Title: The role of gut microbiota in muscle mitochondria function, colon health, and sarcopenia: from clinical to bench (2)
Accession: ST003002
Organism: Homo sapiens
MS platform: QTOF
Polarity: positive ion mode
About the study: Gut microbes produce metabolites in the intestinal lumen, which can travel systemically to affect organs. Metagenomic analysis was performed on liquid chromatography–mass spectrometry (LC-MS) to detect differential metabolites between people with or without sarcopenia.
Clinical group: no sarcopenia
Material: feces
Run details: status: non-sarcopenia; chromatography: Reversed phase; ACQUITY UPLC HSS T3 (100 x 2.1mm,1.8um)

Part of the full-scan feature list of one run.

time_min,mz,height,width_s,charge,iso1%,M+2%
4.44,682.1,5.0e2,2,-,-,-
4.44,808.5,5.0e2,7,-,-,-
4.44,516.3,4.7e2,7,-,-,-
4.45,770.9,1.8e3,4,1,40,-
4.45,771.4,1.2e3,4,-,-,-
4.45,515.0,7.0e2,3,-,-,-
4.45,1036.6,6.8e2,4,-,-,-
4.45,773.9,6.4e2,4,-,-,-
4.45,695.1,5.1e2,4,-,-,-
4.45,513.0,4.5e2,3,-,-,-
4.45,698.4,3.9e2,2,-,-,-
4.45,1038.6,3.8e2,2,-,-,-
4.46,697.1,9.2e2,3,-,-,-
4.46,514.6,8.4e2,4,-,-,-
4.46,1036.1,6.7e2,3,1,62,-
4.46,1034.1,6.1e2,4,-,-,-
4.46,1033.6,5.7e2,4,1,71,-
4.46,513.3,4.3e2,2,-,-,-
4.46,1039.1,3.3e2,2,-,-,-
4.46,698.7,3.3e2,2,-,-,-
4.47,159.0,7.6e2,17,-,-,-
4.47,528.0,4.6e2,6,-,-,-
4.47,829.5,2.1e3,8,1,17,-
4.47,795.4,6.6e2,4,1,47,-
4.47,709.8,5.4e2,3,-,-,-
4.47,1055.6,5.4e2,4,1,83,-
4.47,832.0,5.3e2,8,-,-,-
4.47,1060.6,3.1e2,2,-,-,-
4.48,787.4,1.9e3,4,1,36,-
4.48,787.9,1.5e3,4,-,-,-
4.48,792.9,1.1e3,4,1,56,-
4.48,793.4,9.7e2,3,-,-,-
4.48,529.3,9.1e2,4,-,-,-
4.48,831.5,7.8e2,8,-,-,-
4.48,711.8,7.8e2,3,-,-,-
4.48,711.4,7.4e2,3,-,-,-
4.48,529.6,6.9e2,4,-,-,-
4.48,1058.6,6.9e2,3,-,-,-
4.48,1058.1,6.5e2,3,1,65,-
4.48,531.0,6.4e2,3,-,-,-
4.48,1056.1,6.2e2,3,-,-,-
4.48,527.7,6.1e2,4,-,-,-
4.48,795.9,5.2e2,7,-,-,-
4.48,176.1,5.1e2,2,-,-,-
4.48,712.1,4.9e2,3,-,-,-
4.48,446.3,4.5e2,2,-,-,-
4.48,232.1,4.0e2,3,-,-,-
4.48,710.4,3.9e2,3,-,-,-
4.48,560.3,3.2e2,2,-,-,-
4.48,531.3,3.2e2,2,-,-,-
4.49,236.1,1.6e3,4,-,-,-
4.49,275.1,9.6e2,4,-,-,-
4.49,220.1,9.2e2,3,-,-,-
4.49,710.1,6.1e2,4,-,-,-
4.49,713.4,4.4e2,3,-,-,-
4.49,124.1,3.6e2,3,-,-,-
4.49,103.0,3.2e2,11,-,-,-
4.50,726.1,7.9e2,4,-,-,-
4.50,373.2,6.6e2,10,-,-,-
4.50,1080.6,6.6e2,3,-,-,-
4.50,1078.1,5.6e2,3,-,-,-
4.50,306.3,4.9e2,2,-,-,-
4.50,108.0,3.5e2,8,-,-,-
4.50,339.0,2.9e2,5,-,-,-
4.51,257.0,1.3e3,28,-,-,-
4.51,809.4,1.2e3,8,1,46,-
4.51,809.9,9.8e2,8,-,-,-
4.51,544.3,7.8e2,8,-,-,-
4.51,724.8,6.9e2,3,-,-,-
4.51,726.8,6.6e2,4,1,64,-
4.51,724.4,6.3e2,4,-,-,-
4.51,1080.1,5.5e2,3,1,62,-
4.51,1077.6,5.1e2,3,-,-,-
4.51,817.4,4.7e2,7,-,-,-
4.51,725.1,4.1e2,3,-,-,-
4.51,577.4,3.9e2,2,-,-,-
4.51,546.0,3.5e2,3,-,-,-
4.52,726.4,1.0e3,3,-,-,-
4.52,544.0,8.3e2,5,-,-,-
4.52,542.3,8.2e2,3,-,-,-
4.52,815.0,7.1e2,8,1,52,-
4.52,333.2,6.9e2,8,-,-,-
4.52,542.7,6.4e2,4,-,-,-
4.52,545.6,6.0e2,6,-,-,-
4.52,742.8,5.7e2,3,-,-,-
4.52,815.5,5.6e2,8,-,-,-
4.52,854.0,3.8e2,6,-,-,-
4.52,544.7,3.7e2,3,-,-,-
4.52,575.3,3.1e2,6,-,-,-
4.52,739.1,7.3e2,3,-,-,-
4.52,588.3,4.3e2,6,-,-,-
4.52,263.0,4.1e2,8,-,-,-
4.52,367.2,3.9e2,6,-,-,-
4.52,164.1,2.9e2,3,-,-,-
4.53,741.1,1.0e3,3,-,-,-
4.53,739.8,5.4e2,3,-,-,-
4.53,742.4,5.2e2,3,-,-,-
4.53,130.2,2.6e2,2,-,-,-
4.54,837.0,6.0e2,7,-,-,-
4.54,837.5,4.8e2,7,-,-,-
